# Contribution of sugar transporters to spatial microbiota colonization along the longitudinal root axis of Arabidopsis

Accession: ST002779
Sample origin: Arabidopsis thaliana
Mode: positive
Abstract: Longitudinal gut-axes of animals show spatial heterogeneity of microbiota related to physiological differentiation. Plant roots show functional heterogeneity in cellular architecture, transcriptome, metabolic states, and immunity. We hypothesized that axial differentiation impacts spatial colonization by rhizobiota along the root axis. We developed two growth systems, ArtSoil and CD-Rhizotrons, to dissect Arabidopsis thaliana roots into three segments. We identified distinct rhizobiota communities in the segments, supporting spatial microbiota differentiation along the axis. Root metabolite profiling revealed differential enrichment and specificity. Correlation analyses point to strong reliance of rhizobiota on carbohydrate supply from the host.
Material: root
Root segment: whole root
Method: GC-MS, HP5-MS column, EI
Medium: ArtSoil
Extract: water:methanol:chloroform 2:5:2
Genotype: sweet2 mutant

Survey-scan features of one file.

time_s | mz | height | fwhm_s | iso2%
307 | 163.0 | 1.9e5 | 1 | 13
308 | 86.0 | 3.1e4 | 2 | -
308 | 176.1 | 2.5e5 | 1 | 18
308 | 146.1 | 1.5e5 | 1 | -
308 | 191.1 | 2.9e4 | 1 | -
309 | 78.0 | 1.2e5 | 1 | -
309 | 64.0 | 5.0e4 | 1 | -
309 | 99.0 | 2.6e4 | 1 | -
309 | 71.1 | 2.3e4 | 2 | -
309 | 171.1 | 2.0e6 | 1 | 8
309 | 151.0 | 2.4e5 | 1 | 8
309 | 186.1 | 1.3e5 | 1 | 9
309 | 258.0 | 5.8e4 | 1 | 8
309 | 155.0 | 5.4e4 | 1 | -
309 | 131.0 | 5.1e4 | 2 | -
309 | 204.1 | 4.9e4 | 1 | 10
309 | 110.0 | 4.1e4 | 2 | -
309 | 100.0 | 3.4e4 | 1 | -
309 | 66.1 | 3.3e4 | 2 | -
309 | 157.0 | 2.5e4 | 1 | 12
309 | 141.0 | 2.4e4 | 1 | -
309 | 135.0 | 2.3e4 | 2 | -
309 | 192.0 | 1.8e4 | 2 | 10
320 | 184.0 | 5.0e5 | 1 | 4
320 | 77.0 | 3.7e5 | 2 | -
320 | 134.0 | 3.6e5 | 1 | 4
320 | 214.0 | 2.6e5 | 1 | 5
320 | 229.1 | 1.0e5 | 1 | 5
320 | 103.0 | 8.2e4 | 1 | -
320 | 143.0 | 6.2e4 | 1 | 4
320 | 140.0 | 4.8e4 | 1 | -
320 | 120.1 | 3.5e4 | 1 | 6
320 | 118.0 | 2.2e4 | 2 | -
320 | 76.1 | 2.0e4 | 2 | -
320 | 91.0 | 1.7e4 | 2 | -
322 | 73.1 | 4.3e5 | 2 | 21
322 | 200.1 | 4.1e5 | 1 | 4
322 | 108.0 | 5.6e4 | 1 | -
322 | 89.0 | 5.1e4 | 1 | -
322 | 199.0 | 3.7e4 | 2 | -
322 | 88.1 | 3.3e4 | 1 | -
322 | 80.0 | 3.1e4 | 1 | -
322 | 81.0 | 2.1e4 | 1 | -
322 | 157.0 | 1.9e4 | 1 | -
323 | 191.1 | 5.7e4 | 1 | 9
323 | 103.0 | 3.8e4 | 1 | -
323 | 66.0 | 2.6e4 | 2 | -
324 | 281.0 | 9.0e4 | 1 | 20
324 | 221.1 | 9.9e4 | 1 | 13
324 | 263.1 | 2.6e4 | 1 | -
328 | 132.1 | 4.5e4 | 1 | -
331 | 71.1 | 3.0e4 | 2 | -
331 | 85.1 | 2.4e4 | 2 | -
331 | 155.0 | 2.1e4 | 1 | 6
334 | 113.0 | 4.2e4 | 2 | -
338 | 281.0 | 2.9e4 | 1 | 17
340 | 104.0 | 2.1e4 | 1 | -
340 | 89.0 | 2.0e4 | 1 | -
345 | 71.1 | 3.8e4 | 1 | -
348 | 102.1 | 5.3e4 | 4 | -
352 | 131.1 | 5.6e4 | 2 | -
356 | 152.0 | 2.4e5 | 1 | 4
356 | 166.1 | 3.4e4 | 1 | -
356 | 167.1 | 3.1e4 | 1 | 5
358 | 207.0 | 1.9e5 | 1 | 13
358 | 295.1 | 6.2e4 | 1 | 18
368 | 85.1 | 4.3e4 | 2 | -
368 | 71.1 | 5.3e4 | 2 | -
370 | 207.0 | 2.8e5 | 1 | 13
370 | 295.1 | 8.3e4 | 1 | 18
371 | 199.0 | 5.6e4 | 1 | 5
371 | 184.0 | 4.9e4 | 2 | 5
371 | 110.0 | 1.9e4 | 2 | -
372 | 71.1 | 2.0e4 | 2 | -
373 | 66.0 | 2.4e4 | 2 | -
373 | 147.1 | 3.7e5 | 2 | 9
373 | 117.1 | 2.2e5 | 1 | 5
373 | 73.1 | 2.1e5 | 2 | -
373 | 191.1 | 6.4e4 | 1 | -
373 | 190.1 | 6.3e4 | 1 | -
373 | 219.1 | 2.4e4 | 1 | 12
373 | 133.0 | 2.4e4 | 1 | -
379 | 173.1 | 2.7e4 | 1 | 6
382 | 177.1 | 1.9e4 | 1 | 11
382 | 205.1 | 1.8e4 | 1 | -
394 | 154.0 | 5.1e4 | 2 | 6
397 | 201.1 | 5.5e4 | 1 | 5
398 | 71.1 | 3.0e4 | 2 | -
398 | 85.1 | 1.9e4 | 2 | -
399 | 105.0 | 3.5e4 | 1 | -
399 | 136.0 | 1.7e4 | 1 | -
401 | 187.1 | 5.1e4 | 1 | 6
401 | 103.0 | 3.6e4 | 2 | -
401 | 116.1 | 2.1e5 | 1 | 5
412 | 102.1 | 5.0e4 | 1 | -
413 | 169.1 | 4.5e4 | 2 | -
413 | 154.1 | 3.9e4 | 2 | -
413 | 97.1 | 3.8e4 | 2 | 5
413 | 83.1 | 3.7e4 | 2 | -
413 | 87.1 | 2.1e4 | 2 | -
415 | 281.0 | 3.8e4 | 1 | 17
416 | 228.1 | 2.8e4 | 1 | 5
417 | 169.1 | 4.2e4 | 2 | -
417 | 83.1 | 4.1e4 | 1 | -
417 | 154.1 | 4.0e4 | 2 | -
417 | 97.1 | 3.7e4 | 1 | -
417 | 87.1 | 2.0e4 | 1 | -
417 | 139.1 | 1.7e4 | 1 | -
419 | 84.1 | 7.0e4 | 2 | -
419 | 142.1 | 1.9e4 | 2 | -
419 | 211.1 | 1.9e4 | 1 | -
420 | 265.1 | 5.7e4 | 2 | 7
420 | 226.1 | 4.3e4 | 1 | 5
420 | 183.1 | 3.8e4 | 2 | -
424 | 152.0 | 6.8e4 | 1 | 5
424 | 167.1 | 2.4e4 | 1 | -
428 | 147.1 | 3.6e6 | 2 | 8
428 | 73.1 | 2.0e6 | 2 | 10
428 | 133.0 | 1.2e6 | 1 | 8
428 | 146.1 | 5.2e5 | 1 | -
428 | 160.0 | 3.2e5 | 1 | 25
428 | 86.0 | 2.8e5 | 2 | 16
428 | 72.1 | 2.3e5 | 2 | -
428 | 100.0 | 2.2e5 | 2 | 21
428 | 131.0 | 2.2e5 | 2 | -
428 | 89.0 | 2.1e5 | 2 | 5
428 | 103.0 | 1.8e5 | 2 | 15
428 | 190.1 | 1.5e5 | 1 | 9
428 | 174.0 | 1.1e5 | 1 | -
428 | 132.1 | 8.0e4 | 2 | -
428 | 117.0 | 7.9e4 | 2 | -
428 | 119.0 | 6.9e4 | 2 | 8
428 | 163.0 | 6.5e4 | 1 | 9
428 | 70.0 | 5.1e4 | 2 | -
428 | 130.0 | 4.3e4 | 2 | -
428 | 115.0 | 3.8e4 | 2 | -
428 | 66.0 | 3.2e4 | 2 | -
428 | 118.0 | 3.1e4 | 2 | -
428 | 116.0 | 2.6e4 | 2 | -
428 | 175.0 | 2.5e4 | 1 | -
428 | 61.0 | 2.1e4 | 2 | -
428 | 71.1 | 1.9e4 | 2 | -
428 | 220.1 | 9.9e5 | 1 | 9
428 | 235.1 | 9.6e5 | 1 | 9
428 | 205.1 | 1.6e5 | 1 | 9
428 | 144.0 | 2.0e4 | 1 | -
429 | 267.0 | 2.5e4 | 1 | 17
429 | 155.0 | 9.2e4 | 1 | 8
429 | 355.1 | 3.0e4 | 1 | 24
430 | 142.1 | 1.7e4 | 2 | -
432 | 71.1 | 3.8e4 | 1 | -
443 | 187.1 | 1.7e4 | 1 | 7
448 | 180.1 | 5.0e4 | 1 | 5
448 | 165.0 | 1.7e4 | 1 | 6
451 | 281.0 | 1.2e5 | 1 | 20
451 | 369.1 | 4.8e4 | 1 | 24
454 | 241.0 | 1.0e5 | 1 | 8
461 | 132.1 | 7.7e5 | 1 | 6
461 | 73.1 | 4.5e5 | 1 | -
461 | 89.0 | 9.3e4 | 1 | 5
461 | 103.0 | 2.0e4 | 2 | -
461 | 102.0 | 1.8e4 | 1 | -
461 | 211.0 | 1.8e4 | 1 | 10
464 | 127.0 | 3.0e4 | 3 | -
464 | 126.0 | 2.5e4 | 2 | -
464 | 71.1 | 1.4e5 | 2 | -
464 | 85.1 | 9.4e4 | 2 | -
464 | 70.1 | 3.4e4 | 2 | -
464 | 99.1 | 2.4e4 | 2 | -
464 | 170.2 | 2.4e4 | 1 | -
464 | 84.1 | 2.3e4 | 2 | -
464 | 98.1 | 2.2e4 | 2 | -
464 | 113.1 | 1.8e4 | 2 | -
464 | 112.1 | 1.7e4 | 2 | -
475 | 228.1 | 2.2e5 | 1 | 5
475 | 73.1 | 1.6e5 | 2 | -
475 | 184.0 | 1.0e5 | 1 | 4
475 | 134.0 | 7.0e4 | 2 | 22
475 | 110.0 | 5.6e4 | 1 | -
475 | 77.0 | 4.3e4 | 2 | -
478 | 281.0 | 2.3e4 | 2 | 20
479 | 144.1 | 7.5e4 | 1 | 7
480 | 218.1 | 1.7e4 | 1 | 10
485 | 169.0 | 1.9e4 | 2 | 9
490 | 281.0 | 7.6e4 | 1 | 18
490 | 369.1 | 2.4e4 | 2 | -
490 | 171.1 | 7.3e4 | 2 | 17
490 | 189.1 | 7.2e4 | 1 | -
496 | 180.1 | 2.0e4 | 2 | 6
497 | 73.1 | 9.1e4 | 2 | -
497 | 117.1 | 5.1e4 | 2 | 12
497 | 116.0 | 2.4e4 | 1 | -
497 | 131.1 | 6.2e4 | 2 | 11
499 | 135.0 | 2.5e4 | 1 | -
499 | 179.0 | 4.9e4 | 1 | 6
499 | 105.0 | 2.6e4 | 1 | -
500 | 110.0 | 1.8e4 | 2 | -
505 | 65.1 | 1.7e4 | 1 | -
505 | 175.1 | 5.4e5 | 1 | 1
505 | 190.2 | 9.9e4 | 2 | 1
505 | 91.1 | 2.4e4 | 2 | -
507 | 71.1 | 2.2e4 | 2 | -
507 | 85.1 | 3.1e4 | 2 | -
508 | 201.1 | 3.1e4 | 1 | 7
508 | 117.0 | 1.9e4 | 2 | -
510 | 131.0 | 2.5e4 | 2 | -
511 | 84.1 | 2.8e4 | 2 | -
514 | 174.1 | 3.8e5 | 1 | 8
514 | 73.1 | 8.6e4 | 2 | -
514 | 100.1 | 4.0e4 | 1 | 10
514 | 86.0 | 3.5e4 | 2 | 7
517 | 158.1 | 1.7e4 | 2 | -
518 | 71.1 | 5.3e4 | 2 | -
518 | 85.1 | 4.1e4 | 2 | -
519 | 205.1 | 2.0e5 | 2 | -
519 | 117.0 | 7.8e4 | 2 | -
519 | 103.0 | 6.8e4 | 2 | -
519 | 218.1 | 4.0e4 | 1 | -
519 | 204.1 | 1.7e4 | 1 | -
519 | 147.1 | 4.6e5 | 2 | 11
519 | 77.0 | 3.5e4 | 3 | -
520 | 299.1 | 8.4e6 | 2 | -
520 | 300.1 | 3.0e6 | 2 | -
520 | 314.1 | 2.3e6 | 2 | 14
520 | 301.1 | 1.7e6 | 2 | 5
520 | 73.1 | 1.5e6 | 2 | 7
520 | 283.0 | 7.0e5 | 2 | 15
520 | 207.0 | 5.7e5 | 2 | 16
520 | 133.0 | 4.2e5 | 2 | -
520 | 193.0 | 3.9e5 | 2 | 22
520 | 191.0 | 3.2e5 | 2 | -
520 | 211.0 | 2.7e5 | 2 | 9
520 | 225.0 | 2.7e5 | 2 | -
520 | 135.0 | 1.5e5 | 2 | -
520 | 131.0 | 1.2e5 | 2 | -
520 | 189.0 | 9.6e4 | 2 | -
520 | 269.0 | 8.8e4 | 2 | 13
520 | 227.0 | 8.3e4 | 2 | 8
520 | 151.0 | 8.3e4 | 2 | 13
520 | 221.1 | 7.9e4 | 2 | 18
520 | 115.0 | 6.0e4 | 2 | -
520 | 119.0 | 5.7e4 | 2 | -
520 | 181.0 | 5.3e4 | 2 | 23
520 | 137.0 | 4.6e4 | 2 | 10
520 | 177.0 | 4.6e4 | 2 | -
520 | 179.0 | 4.4e4 | 2 | -
520 | 267.0 | 3.7e4 | 2 | -
520 | 165.0 | 3.7e4 | 2 | -
520 | 121.0 | 3.7e4 | 2 | 27
520 | 253.0 | 3.6e4 | 2 | -
520 | 255.0 | 2.8e4 | 2 | 12
520 | 105.0 | 2.7e4 | 2 | -
520 | 132.1 | 2.3e4 | 2 | -
520 | 163.0 | 2.2e4 | 2 | -
520 | 166.9 | 2.0e4 | 2 | -
524 | 173.0 | 4.3e4 | 1 | -
524 | 131.0 | 3.4e4 | 2 | -
524 | 129.0 | 1.9e4 | 2 | -
524 | 101.0 | 1.7e4 | 1 | -
528 | 183.0 | 1.8e4 | 2 | -
529 | 231.1 | 1.7e4 | 2 | 12
530 | 180.0 | 2.3e4 | 1 | 6
541 | 174.1 | 5.1e4 | 1 | 10
542 | 147.1 | 3.6e5 | 2 | 8
542 | 73.1 | 8.5e4 | 2 | -
542 | 247.1 | 5.0e4 | 1 | -
546 | 341.0 | 3.6e4 | 1 | 24
546 | 429.1 | 1.8e4 | 1 | 25
548 | 71.1 | 2.3e4 | 2 | -
549 | 85.1 | 1.7e4 | 2 | -
560 | 184.0 | 2.0e4 | 2 | 8
563 | 245.0 | 3.0e4 | 1 | 11
570 | 215.1 | 3.7e4 | 1 | 7
571 | 73.1 | 5.3e4 | 2 | -
571 | 97.1 | 3.6e5 | 1 | 4
571 | 111.1 | 8.5e4 | 1 | -
571 | 83.1 | 3.8e4 | 1 | -
571 | 113.1 | 2.7e4 | 1 | -
571 | 85.1 | 2.7e4 | 1 | -
571 | 84.1 | 2.4e4 | 1 | -
571 | 110.1 | 1.7e4 | 1 | -
571 | 145.1 | 4.1e5 | 1 | -
571 | 115.1 | 4.0e5 | 1 | 6
571 | 127.1 | 2.2e5 | 1 | -
571 | 129.1 | 1.6e5 | 1 | 17
571 | 69.1 | 1.1e5 | 1 | -
571 | 128.1 | 8.0e4 | 1 | -
571 | 109.1 | 7.6e4 | 1 | -
571 | 72.1 | 5.2e4 | 1 | -
571 | 71.1 | 4.8e4 | 1 | -
571 | 87.1 | 3.2e4 | 1 | 20
571 | 201.2 | 2.7e4 | 1 | 3
571 | 114.1 | 2.5e4 | 1 | -
576 | 204.1 | 4.0e5 | 1 | 9
576 | 73.1 | 1.4e5 | 2 | -
576 | 100.1 | 4.4e4 | 1 | -
576 | 188.1 | 3.8e4 | 1 | -
576 | 306.1 | 1.8e4 | 1 | 16
576 | 218.1 | 2.4e5 | 1 | 9
576 | 278.1 | 2.8e4 | 1 | 16
579 | 156.1 | 5.5e4 | 2 | 5
590 | 201.1 | 2.5e4 | 1 | 8
594 | 218.1 | 1.4e5 | 2 | -
594 | 219.1 | 1.3e5 | 2 | 11
594 | 73.1 | 1.1e5 | 2 | -
594 | 117.1 | 7.5e4 | 2 | 6
594 | 291.1 | 5.5e4 | 1 | -
594 | 101.1 | 3.4e4 | 1 | 15
594 | 292.1 | 3.3e4 | 2 | -
594 | 129.0 | 1.7e4 | 2 | -
594 | 100.1 | 1.7e4 | 2 | -
594 | 128.1 | 1.9e4 | 2 | -
594 | 69.1 | 1.8e4 | 2 | -
595 | 71.1 | 1.1e5 | 2 | -
595 | 85.1 | 8.4e4 | 2 | 7
595 | 99.1 | 2.5e4 | 2 | -
595 | 70.1 | 2.1e4 | 2 | -
595 | 84.1 | 1.7e4 | 2 | -
595 | 127.1 | 1.6e4 | 2 | -
600 | 221.1 | 3.0e4 | 2 | 14
602 | 201.1 | 2.9e4 | 2 | 7
613 | 160.1 | 2.9e4 | 2 | -
628 | 243.1 | 2.7e4 | 2 | 10
638 | 73.1 | 3.5e4 | 2 | -
638 | 350.1 | 5.0e4 | 2 | 20
646 | 73.0 | 3.9e4 | 2 | -
647 | 155.1 | 2.0e4 | 1 | 7
654 | 281.0 | 2.4e4 | 2 | -
656 | 147.1 | 5.2e5 | 2 | 10
656 | 73.1 | 4.6e5 | 2 | 13
656 | 233.1 | 2.5e5 | 2 | 10
656 | 245.1 | 1.3e5 | 2 | 11
656 | 189.1 | 9.7e4 | 2 | -
656 | 190.1 | 8.4e4 | 2 | -
656 | 133.0 | 6.8e4 | 2 | 11
656 | 191.1 | 6.3e4 | 2 | 9
656 | 175.0 | 5.7e4 | 2 | 18
656 | 335.1 | 5.4e4 | 2 | 17
656 | 307.1 | 4.3e4 | 2 | 15
656 | 101.0 | 3.9e4 | 2 | 16
656 | 217.1 | 3.7e4 | 2 | 15
656 | 263.1 | 3.1e4 | 2 | -
656 | 117.0 | 3.1e4 | 2 | 19
656 | 171.0 | 2.9e4 | 2 | 17
656 | 131.0 | 2.6e4 | 2 | -
656 | 306.2 | 2.1e4 | 2 | -
656 | 319.1 | 1.8e4 | 2 | 16
656 | 221.1 | 1.8e4 | 2 | 17
656 | 143.0 | 1.7e4 | 2 | 22
656 | 265.1 | 3.8e4 | 2 | 14
662 | 73.1 | 5.4e4 | 2 | -
662 | 116.0 | 2.4e4 | 2 | -
662 | 117.1 | 3.9e4 | 2 | 8
667 | 69.1 | 3.7e4 | 2 | -
667 | 111.1 | 2.0e4 | 2 | -
667 | 159.1 | 1.6e5 | 2 | 5
667 | 73.1 | 9.6e4 | 2 | -
667 | 83.1 | 8.7e4 | 2 | 4
667 | 155.1 | 8.5e4 | 2 | 4
667 | 97.1 | 7.9e4 | 2 | 7
667 | 75.0 | 6.4e4 | 2 | -
667 | 216.1 | 5.8e4 | 2 | 6
667 | 245.1 | 5.0e4 | 2 | 7
667 | 215.1 | 4.9e4 | 2 | -
667 | 143.0 | 4.9e4 | 2 | 26
667 | 117.0 | 3.5e4 | 2 | 9
667 | 139.1 | 3.2e4 | 2 | 28
667 | 231.1 | 2.3e4 | 2 | 7
667 | 213.1 | 2.2e4 | 2 | -
667 | 125.1 | 2.2e4 | 2 | -
667 | 127.1 | 1.9e4 | 2 | -
669 | 174.1 | 2.2e4 | 1 | 10
674 | 217.1 | 2.9e4 | 2 | -
675 | 232.1 | 3.1e5 | 2 | 9
675 | 218.1 | 5.8e4 | 2 | 10
675 | 100.1 | 4.5e4 | 2 | 7
675 | 188.1 | 2.4e4 | 2 | 16
675 | 202.1 | 2.5e4 | 2 | 25
676 | 156.1 | 6.6e5 | 2 | 5
676 | 73.1 | 1.9e5 | 3 | -
676 | 258.1 | 7.4e4 | 2 | 11
676 | 230.1 | 5.9e4 | 2 | -
677 | 84.0 | 4.7e4 | 2 | -
680 | 174.1 | 2.2e5 | 2 | 9
680 | 304.1 | 7.2e4 | 2 | 14
683 | 173.1 | 6.0e4 | 2 | 7
683 | 73.1 | 5.9e4 | 2 | -
683 | 155.1 | 4.4e4 | 2 | -
683 | 97.1 | 4.2e4 | 2 | 22
683 | 117.0 | 3.0e4 | 2 | 9
683 | 229.1 | 2.2e4 | 2 | -
683 | 245.1 | 2.1e4 | 2 | 7
683 | 159.1 | 2.0e4 | 2 | 8
683 | 231.1 | 2.0e4 | 2 | 9
683 | 157.1 | 1.8e4 | 2 | -
683 | 83.1 | 1.7e4 | 2 | -
683 | 213.1 | 1.7e4 | 2 | -
688 | 263.2 | 2.6e5 | 2 | 6
688 | 278.2 | 4.3e4 | 2 | 7
691 | 239.0 | 4.3e4 | 1 | 11
